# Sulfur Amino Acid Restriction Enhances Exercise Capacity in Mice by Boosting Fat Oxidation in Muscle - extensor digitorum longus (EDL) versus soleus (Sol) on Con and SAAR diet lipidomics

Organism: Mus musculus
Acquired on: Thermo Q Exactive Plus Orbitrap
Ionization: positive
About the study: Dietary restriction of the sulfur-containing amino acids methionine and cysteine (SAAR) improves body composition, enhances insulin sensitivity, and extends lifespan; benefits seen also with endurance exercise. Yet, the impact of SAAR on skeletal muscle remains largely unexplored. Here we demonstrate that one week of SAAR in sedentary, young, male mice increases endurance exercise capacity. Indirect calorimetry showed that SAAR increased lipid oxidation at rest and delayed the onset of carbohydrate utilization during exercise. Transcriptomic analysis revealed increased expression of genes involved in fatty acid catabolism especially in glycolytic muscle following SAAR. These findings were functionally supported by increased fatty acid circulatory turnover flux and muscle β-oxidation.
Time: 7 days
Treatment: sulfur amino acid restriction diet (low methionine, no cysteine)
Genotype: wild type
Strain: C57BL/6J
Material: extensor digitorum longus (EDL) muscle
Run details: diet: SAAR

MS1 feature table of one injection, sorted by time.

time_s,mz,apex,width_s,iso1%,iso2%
461,299.258,4.2e4,13,-,-
461,501.408,3.8e4,19,-,-
461,346.222,3.6e4,22,-,-
462,317.211,2.8e5,20,22,-
462,674.505,2.5e5,12,42,-
462,549.416,1.5e5,12,60,-
462,768.411,1.1e5,9,51,-
462,283.227,9.3e4,77,-,-
462,416.243,8.0e4,9,-,-
462,836.495,6.3e4,9,-,-
462,503.356,4.1e4,7,-,-
464,532.385,3.0e5,12,31,-
464,286.310,1.0e5,10,-,-
464,614.447,9.5e4,13,-,-
464,714.536,8.5e4,10,-,-
464,286.274,6.8e4,35,-,-
464,512.379,3.8e4,13,-,-
465,630.479,3.2e5,10,35,-
465,282.279,3.1e5,12,18,-
465,302.269,2.6e5,15,21,-
465,291.232,1.4e5,16,-,-
465,270.315,7.2e4,12,-,-
465,322.271,7.0e4,7,-,-
465,343.332,4.8e4,6,-,-
465,329.153,4.2e4,6,-,-
465,302.219,3.9e4,7,-,-
465,298.246,3.8e4,37,-,-
465,324.250,3.6e4,6,-,-
467,442.352,3.5e5,10,29,-
467,608.395,2.3e5,9,44,-
467,488.358,2.1e5,12,28,-
467,296.258,1.9e5,18,17,-
467,628.363,1.7e5,13,45,-
467,570.421,1.1e5,18,-,-
467,386.381,1.0e5,170,-,-
467,390.227,9.4e4,15,-,-
467,401.287,6.4e4,9,-,-
467,864.625,6.1e4,9,-,-
467,395.183,5.5e4,13,-,-
467,575.320,5.1e4,7,-,-
